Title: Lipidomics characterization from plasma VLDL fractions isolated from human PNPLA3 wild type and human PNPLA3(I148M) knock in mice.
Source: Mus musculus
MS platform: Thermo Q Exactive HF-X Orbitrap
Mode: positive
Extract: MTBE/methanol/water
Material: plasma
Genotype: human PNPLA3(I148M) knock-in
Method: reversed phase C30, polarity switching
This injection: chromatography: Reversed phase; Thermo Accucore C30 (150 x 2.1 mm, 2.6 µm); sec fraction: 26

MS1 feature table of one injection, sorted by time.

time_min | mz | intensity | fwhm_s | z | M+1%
13.07 | 275.123 | 1.6e5 | 9 | - | -
13.07 | 213.110 | 1.6e5 | 8 | - | -
13.07 | 689.643 | 1.5e5 | 7 | - | -
13.08 | 725.688 | 3.1e5 | 14 | - | -
13.08 | 213.196 | 2.6e5 | 14 | - | -
13.08 | 229.166 | 2.0e5 | 13 | - | -
13.08 | 469.393 | 1.8e5 | 14 | - | -
13.08 | 409.312 | 1.6e5 | 9 | - | -
13.10 | 250.178 | 4.5e5 | 15 | - | -
13.10 | 202.143 | 2.4e5 | 12 | - | -
13.10 | 301.162 | 1.8e5 | 12 | - | -
13.10 | 297.122 | 1.5e5 | 6 | - | -
13.11 | 720.554 | 6.8e5 | 10 | 1 | 36
13.11 | 659.513 | 2.9e5 | 13 | - | -
13.11 | 285.167 | 2.8e5 | 13 | - | -
13.11 | 260.135 | 2.6e5 | 11 | - | -
13.11 | 344.228 | 2.6e5 | 17 | - | -
13.11 | 615.488 | 2.5e5 | 17 | - | -
13.11 | 254.124 | 2.3e5 | 14 | - | -
13.11 | 304.249 | 2.1e5 | 13 | - | -
13.11 | 242.034 | 1.8e5 | 5 | - | -
13.12 | 718.592 | 2.0e5 | 9 | - | -
13.12 | 381.149 | 2.0e5 | 10 | - | -
13.12 | 432.280 | 1.9e5 | 12 | - | -
13.12 | 281.122 | 1.8e5 | 11 | - | -
13.12 | 279.106 | 1.6e5 | 8 | - | -
13.14 | 644.495 | 3.6e5 | 76 | - | -
13.14 | 891.653 | 3.2e5 | 8 | - | -
13.14 | 767.081 | 2.9e5 | 6 | - | -
13.14 | 226.012 | 2.4e5 | 10 | - | -
13.14 | 754.994 | 2.0e5 | 8 | - | -
13.15 | 797.650 | 6.0e5 | 9 | 1 | 50
13.15 | 776.098 | 4.4e5 | 8 | - | -
13.15 | 843.583 | 4.4e5 | 14 | 1 | 63
13.15 | 396.283 | 2.5e5 | 10 | - | -
13.15 | 258.156 | 1.9e5 | 11 | - | -
13.17 | 224.930 | 3.8e5 | 13 | - | -
13.17 | 753.248 | 3.8e5 | 8 | - | -
13.17 | 925.514 | 3.6e5 | 4 | - | -
13.17 | 684.612 | 2.6e5 | 32 | - | -
13.17 | 423.345 | 2.4e5 | 27 | - | -
13.17 | 265.003 | 2.4e5 | 26 | - | -
13.18 | 751.599 | 9.0e5 | 11 | - | -
13.18 | 774.591 | 8.1e5 | 20 | - | -
13.18 | 780.089 | 3.3e5 | 11 | - | -
13.18 | 637.625 | 2.6e5 | 18 | - | -
13.18 | 512.301 | 1.8e5 | 20 | - | -
13.20 | 226.143 | 2.7e5 | 10 | - | -
13.20 | 703.659 | 2.5e5 | 9 | - | -
13.20 | 416.797 | 2.2e5 | 10 | - | -
13.21 | 336.326 | 2.6e5 | 40 | - | -
13.21 | 265.091 | 2.1e5 | 34 | - | -
13.23 | 785.678 | 3.7e5 | 11 | - | -
13.23 | 780.592 | 3.6e5 | 11 | - | -
13.23 | 474.390 | 3.0e5 | 44 | - | -
13.23 | 659.514 | 2.3e5 | 26 | - | -
13.23 | 719.650 | 2.2e5 | 26 | - | -
13.23 | 762.692 | 2.2e5 | 7 | - | -
13.23 | 601.471 | 1.8e5 | 7 | - | -
13.24 | 774.691 | 8.3e5 | 32 | - | -
13.24 | 667.663 | 2.1e5 | 15 | - | -
13.24 | 679.636 | 1.8e5 | 11 | - | -
13.26 | 665.599 | 2.8e5 | 6 | - | -
13.26 | 814.572 | 2.3e5 | 7 | - | -
13.26 | 363.310 | 2.2e5 | 47 | - | -
13.26 | 766.540 | 1.7e5 | 7 | - | -
13.26 | 315.123 | 1.7e5 | 51 | - | -
13.26 | 585.477 | 1.5e5 | 31 | - | -
13.27 | 726.463 | 3.0e5 | 11 | 1 | 41
13.27 | 283.080 | 2.8e5 | 57 | - | -
13.27 | 354.336 | 2.7e5 | 23 | - | -
13.27 | 311.183 | 2.1e5 | 62 | - | -
13.29 | 615.488 | 2.3e5 | 51 | - | -
13.29 | 466.405 | 2.2e5 | 12 | - | -
13.29 | 204.117 | 2.2e5 | 7 | - | -
13.29 | 801.495 | 2.1e5 | 22 | - | -
13.29 | 738.646 | 1.6e5 | 6 | - | -
13.30 | 707.491 | 6.4e5 | 8 | - | -
13.30 | 770.510 | 2.6e5 | 7 | - | -
13.30 | 341.193 | 2.4e5 | 51 | - | -
13.30 | 392.313 | 2.4e5 | 19 | - | -
13.30 | 517.256 | 2.4e5 | 14 | - | -
13.30 | 875.757 | 2.0e5 | 10 | - | -
13.30 | 421.352 | 1.8e5 | 28 | - | -
13.30 | 381.150 | 1.8e5 | 19 | - | -
13.31 | 306.272 | 2.2e5 | 48 | - | -
13.31 | 226.012 | 2.1e5 | 16 | - | -
13.31 | 838.595 | 2.0e5 | 4 | - | -
13.31 | 775.696 | 2.0e5 | 16 | - | -
13.31 | 309.130 | 1.6e5 | 12 | - | -
13.33 | 739.572 | 4.5e5 | 18 | - | -
13.33 | 269.172 | 2.2e5 | 59 | - | -
13.33 | 274.201 | 1.8e5 | 45 | - | -
13.33 | 323.183 | 1.7e5 | 32 | - | -
13.33 | 769.586 | 1.7e5 | 7 | - | -
13.34 | 774.544 | 8.1e5 | 9 | 1 | 53
13.34 | 759.672 | 3.5e5 | 16 | - | -
13.34 | 735.638 | 3.0e5 | 11 | - | -
13.34 | 705.591 | 2.7e5 | 49 | 1 | 50
13.34 | 255.085 | 2.4e5 | 70 | - | -
13.34 | 726.612 | 2.3e5 | 8 | - | -
13.34 | 751.633 | 2.0e5 | 23 | - | -
13.36 | 603.535 | 5.0e5 | 7 | 1 | 42
13.36 | 725.688 | 3.0e5 | 17 | - | -
13.36 | 744.674 | 2.4e5 | 18 | - | -
13.36 | 323.145 | 1.8e5 | 36 | - | -
13.36 | 313.198 | 1.8e5 | 43 | - | -
13.36 | 211.181 | 1.8e5 | 34 | - | -
13.36 | 258.156 | 1.6e5 | 28 | - | -
13.36 | 885.547 | 1.6e5 | 4 | - | -
13.36 | 798.721 | 1.5e5 | 12 | - | -
13.37 | 863.565 | 2.5e5 | 8 | - | -
13.37 | 814.716 | 2.5e5 | 14 | - | -
13.37 | 430.364 | 1.6e5 | 34 | - | -
13.39 | 682.541 | 4.1e5 | 7 | 1 | 47
13.39 | 279.181 | 1.5e5 | 42 | - | -
13.40 | 226.130 | 1.5e5 | 40 | - | -
13.42 | 255.218 | 1.7e5 | 41 | - | -
13.43 | 244.166 | 2.0e5 | 53 | - | -
13.43 | 294.155 | 1.8e5 | 36 | - | -
13.45 | 337.235 | 1.9e5 | 37 | - | -
13.45 | 211.093 | 1.7e5 | 41 | - | -
13.46 | 807.637 | 6.2e5 | 8 | 1 | 47
13.46 | 822.601 | 6.1e5 | 14 | 1 | 47
13.46 | 267.218 | 2.0e5 | 49 | - | -
13.46 | 818.567 | 1.7e5 | 6 | - | -
13.48 | 722.590 | 3.1e5 | 47 | - | -
13.49 | 733.549 | 3.5e5 | 9 | 1 | 43
13.49 | 364.342 | 2.2e5 | 51 | - | -
13.49 | 268.176 | 1.8e5 | 38 | - | -
13.51 | 303.118 | 5.6e5 | 51 | - | -
13.51 | 710.561 | 4.1e5 | 7 | - | -
13.51 | 261.131 | 2.4e5 | 78 | - | -
13.51 | 304.249 | 2.3e5 | 42 | - | -
13.51 | 207.085 | 1.5e5 | 17 | - | -
13.52 | 211.117 | 6.6e5 | 66 | - | -
13.52 | 688.640 | 5.2e5 | 43 | - | -
13.52 | 338.108 | 1.9e5 | 44 | - | -
13.52 | 767.629 | 1.5e5 | 8 | - | -
13.54 | 240.115 | 2.7e5 | 24 | - | -
13.54 | 275.124 | 2.2e5 | 44 | - | -
13.54 | 257.172 | 1.6e5 | 36 | - | -
13.55 | 283.224 | 1.8e5 | 34 | - | -
13.55 | 425.287 | 1.6e5 | 26 | - | -
13.57 | 267.157 | 1.5e5 | 40 | - | -
13.58 | 408.309 | 6.3e5 | 50 | - | -
13.58 | 780.636 | 2.7e5 | 19 | 1 | 73
13.58 | 255.106 | 2.6e5 | 35 | - | -
13.58 | 231.093 | 2.3e5 | 81 | - | -
13.58 | 776.559 | 2.2e5 | 10 | - | -
13.58 | 255.182 | 2.1e5 | 48 | - | -
13.58 | 281.122 | 1.8e5 | 39 | - | -
13.58 | 276.107 | 1.7e5 | 43 | - | -
13.58 | 766.539 | 1.7e5 | 7 | - | -
13.58 | 224.150 | 1.6e5 | 35 | - | -
13.58 | 205.075 | 1.5e5 | 8 | - | -
13.60 | 299.110 | 4.3e5 | 37 | - | -
13.60 | 205.130 | 4.1e5 | 44 | - | -
13.60 | 718.575 | 3.0e5 | 29 | - | -
13.60 | 202.138 | 1.5e5 | 41 | - | -
13.63 | 337.104 | 8.1e5 | 49 | - | -
13.63 | 213.110 | 2.2e5 | 45 | - | -
13.63 | 226.951 | 2.0e5 | 44 | - | -
13.63 | 215.079 | 1.9e5 | 50 | - | -
13.67 | 365.136 | 5.4e5 | 46 | - | -
13.67 | 250.178 | 5.2e5 | 48 | - | -
13.67 | 799.605 | 4.8e5 | 18 | 1 | 32
13.67 | 413.266 | 3.4e5 | 47 | - | -
13.67 | 276.119 | 2.7e5 | 51 | - | -
13.67 | 262.113 | 1.9e5 | 34 | - | -
13.67 | 265.239 | 1.7e5 | 43 | - | -
13.69 | 204.098 | 6.4e5 | 47 | - | -
13.69 | 536.613 | 4.9e5 | 7 | 1 | 45
13.69 | 790.578 | 1.9e5 | 11 | - | -
13.69 | 761.674 | 1.6e5 | 7 | - | -
13.70 | 241.166 | 2.7e5 | 68 | - | -
13.70 | 252.145 | 1.8e5 | 39 | - | -
13.70 | 288.922 | 1.7e5 | 42 | - | -
13.72 | 241.202 | 3.1e5 | 45 | - | -
13.72 | 207.124 | 2.5e5 | 52 | - | -
13.72 | 329.193 | 2.1e5 | 44 | - | -
13.72 | 350.298 | 1.7e5 | 33 | - | -
13.72 | 245.172 | 1.5e5 | 31 | - | -
13.73 | 205.145 | 3.0e5 | 80 | - | -
13.73 | 243.156 | 2.5e5 | 68 | - | -
13.73 | 263.125 | 2.4e5 | 63 | - | -
13.73 | 214.130 | 2.0e5 | 40 | - | -
13.74 | 223.118 | 1.9e5 | 75 | - | -
13.74 | 443.183 | 1.6e5 | 42 | - | -
13.78 | 206.103 | 4.0e5 | 53 | - | -
13.78 | 341.266 | 2.3e5 | 45 | - | -
13.78 | 235.130 | 2.1e5 | 49 | - | -
13.78 | 212.159 | 1.9e5 | 47 | - | -
13.78 | 265.166 | 1.7e5 | 39 | - | -
13.78 | 754.539 | 1.5e5 | 5 | - | -
13.79 | 209.101 | 4.6e5 | 35 | - | -
13.79 | 730.685 | 3.6e5 | 12 | 1 | 51
13.79 | 202.144 | 3.1e5 | 45 | - | -
13.79 | 221.140 | 2.7e5 | 47 | - | -
13.79 | 213.196 | 2.7e5 | 78 | - | -
13.79 | 229.155 | 2.5e5 | 49 | - | -
13.79 | 277.069 | 2.0e5 | 26 | - | -
13.79 | 513.420 | 1.5e5 | 37 | - | -
13.81 | 906.607 | 8.8e5 | 7 | 1 | 51
13.81 | 629.550 | 2.9e5 | 7 | - | -
13.81 | 538.520 | 2.2e5 | 5 | - | -
13.81 | 308.243 | 1.5e5 | 40 | - | -
13.82 | 273.167 | 5.4e5 | 48 | - | -
13.83 | 820.623 | 6.0e5 | 16 | - | -
13.83 | 211.192 | 5.4e5 | 55 | - | -
13.83 | 355.282 | 4.9e5 | 37 | - | -
13.83 | 285.131 | 4.0e5 | 46 | - | -
13.83 | 666.586 | 3.2e5 | 20 | - | -
13.83 | 253.202 | 2.2e5 | 48 | - | -
13.83 | 213.087 | 2.1e5 | 41 | - | -
13.83 | 889.581 | 2.0e5 | 5 | - | -
13.83 | 240.145 | 1.8e5 | 48 | - | -
13.83 | 408.332 | 1.6e5 | 29 | - | -
13.83 | 297.203 | 1.5e5 | 43 | - | -
13.85 | 253.166 | 7.1e5 | 50 | - | -
13.85 | 215.125 | 6.7e5 | 40 | - | -
13.85 | 658.542 | 5.8e5 | 7 | 1 | 47
13.85 | 208.119 | 5.1e5 | 48 | - | -
13.85 | 801.720 | 3.4e5 | 20 | 1 | 48
13.85 | 233.078 | 3.3e5 | 41 | - | -
13.85 | 272.155 | 2.3e5 | 42 | - | -
13.85 | 223.192 | 2.2e5 | 73 | - | -
13.85 | 224.176 | 2.0e5 | 47 | - | -
13.85 | 694.691 | 2.0e5 | 13 | - | -
13.85 | 289.162 | 1.7e5 | 48 | - | -
13.85 | 210.160 | 1.5e5 | 34 | - | -
13.85 | 231.120 | 1.5e5 | 32 | - | -
13.87 | 274.274 | 6.6e5 | 81 | - | -
13.87 | 344.176 | 2.1e5 | 44 | - | -
13.87 | 219.145 | 2.0e5 | 42 | - | -
13.87 | 798.722 | 1.9e5 | 17 | - | -
13.88 | 721.587 | 6.2e5 | 47 | - | -
13.88 | 665.582 | 6.0e5 | 17 | - | -
13.88 | 295.188 | 2.2e5 | 43 | - | -
13.88 | 469.393 | 1.8e5 | 51 | - | -
13.90 | 221.176 | 1.7e5 | 44 | - | -
13.90 | 232.155 | 1.6e5 | 41 | - | -
13.90 | 254.161 | 1.5e5 | 37 | - | -
13.91 | 608.502 | 3.9e5 | 6 | 1 | 41
13.91 | 770.690 | 2.8e5 | 21 | - | -
13.91 | 331.112 | 2.3e5 | 50 | - | -
13.91 | 740.578 | 2.3e5 | 44 | - | -
13.91 | 659.605 | 1.9e5 | 44 | - | -
13.92 | 821.626 | 3.8e5 | 18 | - | -
13.92 | 254.094 | 2.5e5 | 75 | - | -
13.92 | 350.266 | 2.1e5 | 46 | - | -
13.92 | 203.139 | 2.0e5 | 45 | - | -
13.92 | 290.234 | 1.8e5 | 39 | - | -
13.92 | 269.197 | 1.7e5 | 47 | - | -
13.94 | 693.687 | 5.3e5 | 17 | - | -
13.94 | 208.903 | 4.9e5 | 9 | - | -
13.94 | 586.520 | 3.7e5 | 8 | - | -
13.94 | 680.578 | 3.2e5 | 52 | - | -
13.94 | 775.695 | 2.7e5 | 12 | - | -
13.94 | 875.756 | 2.7e5 | 36 | - | -
13.94 | 757.693 | 2.6e5 | 12 | - | -
13.94 | 878.639 | 2.6e5 | 8 | - | -
13.94 | 845.591 | 2.4e5 | 5 | 2 | 119
13.94 | 924.571 | 2.3e5 | 8 | - | -
13.94 | 437.361 | 2.3e5 | 20 | - | -
13.94 | 359.167 | 2.3e5 | 59 | - | -
13.94 | 244.140 | 2.0e5 | 48 | - | -
13.94 | 339.177 | 1.9e5 | 62 | - | -
13.94 | 309.228 | 1.8e5 | 45 | - | -
13.94 | 225.065 | 1.7e5 | 8 | - | -
13.94 | 213.171 | 1.7e5 | 37 | - | -
13.94 | 241.129 | 1.7e5 | 65 | - | -
13.94 | 248.045 | 1.5e5 | 7 | - | -
13.95 | 208.652 | 9.1e5 | 9 | 2 | 33
13.95 | 208.896 | 6.8e5 | 9 | - | -
13.95 | 284.295 | 4.8e5 | 238 | - | -
13.95 | 771.610 | 4.7e5 | 10 | - | -
13.95 | 857.084 | 3.2e5 | 4 | - | -
13.95 | 757.622 | 3.2e5 | 9 | 1 | 53
13.95 | 406.329 | 2.9e5 | 11 | - | -
13.95 | 323.146 | 2.7e5 | 6 | - | -
13.95 | 271.227 | 2.3e5 | 37 | - | -
13.95 | 374.303 | 2.3e5 | 52 | - | -
13.95 | 325.198 | 2.0e5 | 41 | - | -
13.95 | 834.159 | 1.9e5 | 6 | - | -
13.95 | 257.161 | 1.7e5 | 46 | - | -
13.95 | 241.096 | 1.7e5 | 33 | - | -
13.95 | 577.567 | 1.7e5 | 41 | - | -
13.95 | 226.099 | 1.6e5 | 35 | - | -
13.95 | 280.176 | 1.6e5 | 44 | - | -
13.97 | 700.528 | 5.3e5 | 8 | 1 | 44
13.97 | 436.778 | 4.2e5 | 8 | - | -
13.97 | 743.678 | 3.0e5 | 21 | - | -
13.97 | 230.248 | 2.6e5 | 62 | - | -
13.97 | 411.351 | 2.6e5 | 64 | - | -
13.97 | 409.312 | 2.1e5 | 45 | - | -
13.97 | 266.173 | 2.0e5 | 47 | - | -
13.97 | 279.093 | 1.9e5 | 48 | - | -
13.97 | 535.502 | 1.9e5 | 38 | - | -
13.97 | 717.614 | 1.7e5 | 36 | - | -
13.98 | 455.378 | 2.1e5 | 48 | - | -
13.98 | 415.211 | 2.1e5 | 47 | - | -
13.98 | 268.102 | 1.7e5 | 11 | - | -
13.98 | 512.301 | 1.6e5 | 22 | - | -
14.00 | 828.612 | 4.4e5 | 9 | - | -
14.00 | 277.128 | 2.7e5 | 80 | - | -
14.00 | 351.330 | 2.3e5 | 4 | - | -
14.00 | 637.625 | 2.2e5 | 20 | - | -
14.00 | 859.761 | 2.2e5 | 12 | - | -
14.00 | 747.664 | 2.1e5 | 8 | - | -
14.00 | 453.325 | 2.0e5 | 64 | - | -
14.00 | 679.635 | 1.9e5 | 31 | - | -
14.00 | 283.213 | 1.8e5 | 31 | - | -
14.01 | 726.545 | 7.6e5 | 8 | 1 | 44
14.01 | 522.508 | 3.1e5 | 46 | - | -
14.01 | 310.235 | 2.4e5 | 46 | - | -
14.01 | 258.156 | 2.2e5 | 7 | - | -
14.01 | 301.162 | 2.0e5 | 46 | - | -
14.01 | 268.176 | 1.7e5 | 19 | - | -
14.03 | 738.585 | 2.4e5 | 9 | - | -
14.03 | 226.191 | 2.4e5 | 49 | - | -
14.04 | 809.085 | 5.0e5 | 6 | - | -
14.04 | 224.932 | 2.8e5 | 10 | - | -
14.04 | 212.149 | 2.6e5 | 65 | - | -
14.04 | 343.154 | 1.7e5 | 51 | - | -
14.06 | 214.050 | 2.3e5 | 43 | - | -
14.07 | 898.625 | 3.6e5 | 11 | - | -
14.07 | 918.544 | 3.0e5 | 12 | 1 | 79
14.07 | 819.576 | 2.5e5 | 10 | 2 | 110
14.07 | 752.559 | 2.2e5 | 7 | - | -
14.07 | 309.130 | 1.8e5 | 19 | - | -
14.09 | 1162.858 | 4.0e5 | 7 | - | -
14.09 | 760.184 | 3.6e5 | 12 | - | -
14.09 | 854.628 | 2.6e5 | 10 | - | -
14.09 | 457.799 | 2.4e5 | 13 | - | -
14.09 | 301.486 | 2.1e5 | 4 | - | -
14.09 | 270.243 | 1.9e5 | 65 | - | -
14.09 | 265.004 | 1.9e5 | 9 | - | -
14.10 | 760.200 | 4.8e5 | 9 | - | -
14.10 | 1151.366 | 4.5e5 | 4 | 2 | 97
14.10 | 224.928 | 4.2e5 | 10 | - | -
14.10 | 399.770 | 3.0e5 | 11 | - | -
14.10 | 563.534 | 2.2e5 | 26 | - | -
14.10 | 691.600 | 2.2e5 | 12 | - | -
14.10 | 226.012 | 1.9e5 | 34 | - | -
14.11 | 798.541 | 6.2e5 | 9 | 1 | 51
14.11 | 850.555 | 5.6e5 | 11 | 1 | 56
14.11 | 804.623 | 5.4e5 | 12 | 1 | 65
14.11 | 779.559 | 5.3e5 | 8 | 2 | 79
14.11 | 745.693 | 2.7e5 | 18 | - | -
14.11 | 899.632 | 2.2e5 | 5 | - | -
14.11 | 204.117 | 2.2e5 | 41 | - | -
14.11 | 210.180 | 1.8e5 | 60 | - | -
14.11 | 497.425 | 1.6e5 | 6 | - | -
14.13 | 844.538 | 3.3e5 | 13 | - | -
14.13 | 577.567 | 2.0e5 | 11 | - | -
14.13 | 665.460 | 1.8e5 | 11 | - | -
14.13 | 667.662 | 1.6e5 | 18 | - | -
14.16 | 226.191 | 2.5e5 | 24 | - | -
14.16 | 267.157 | 1.7e5 | 3 | - | -
14.16 | 762.693 | 1.6e5 | 11 | - | -
14.17 | 705.591 | 2.4e5 | 11 | - | -
14.17 | 279.106 | 2.0e5 | 17 | - | -
14.17 | 309.228 | 1.8e5 | 10 | - | -
14.17 | 522.508 | 1.7e5 | 11 | - | -
14.19 | 285.167 | 2.5e5 | 75 | - | -
14.19 | 350.267 | 2.0e5 | 11 | - | -
14.19 | 289.162 | 1.9e5 | 22 | - | -
14.19 | 241.129 | 1.8e5 | 26 | - | -
14.19 | 255.181 | 1.8e5 | 11 | - | -
14.19 | 235.155 | 1.6e5 | 7 | - | -
14.20 | 729.662 | 7.9e5 | 13 | 1 | 35
14.20 | 253.127 | 2.8e5 | 14 | - | -
14.20 | 325.161 | 2.3e5 | 35 | - | -
14.20 | 323.145 | 2.2e5 | 10 | - | -
14.20 | 381.149 | 2.1e5 | 19 | - | -
14.20 | 726.692 | 1.8e5 | 7 | - | -
14.20 | 859.762 | 1.6e5 | 11 | - | -
14.20 | 339.214 | 1.5e5 | 8 | - | -
14.22 | 759.673 | 4.2e5 | 9 | - | -
14.22 | 339.139 | 2.3e5 | 41 | - | -
14.22 | 722.589 | 2.3e5 | 19 | - | -
14.22 | 224.176 | 1.8e5 | 10 | - | -
14.22 | 339.345 | 1.7e5 | 8 | - | -
14.22 | 269.161 | 1.7e5 | 61 | - | -
14.22 | 227.187 | 1.7e5 | 11 | - | -
14.23 | 679.575 | 6.1e5 | 13 | - | -
14.23 | 215.125 | 5.3e5 | 9 | - | -
14.23 | 285.131 | 4.3e5 | 11 | - | -
14.23 | 376.319 | 2.9e5 | 17 | - | -
14.23 | 227.175 | 2.4e5 | 64 | - | -
14.23 | 770.690 | 2.4e5 | 7 | - | -
14.23 | 328.254 | 2.4e5 | 11 | - | -
14.23 | 281.122 | 2.3e5 | 11 | - | -
14.23 | 310.235 | 2.0e5 | 21 | - | -
14.23 | 232.154 | 2.0e5 | 26 | - | -
14.23 | 339.052 | 1.7e5 | 25 | - | -
14.23 | 408.332 | 1.5e5 | 5 | - | -
14.25 | 223.070 | 4.6e5 | 31 | - | -
14.25 | 584.502 | 4.2e5 | 5 | - | -
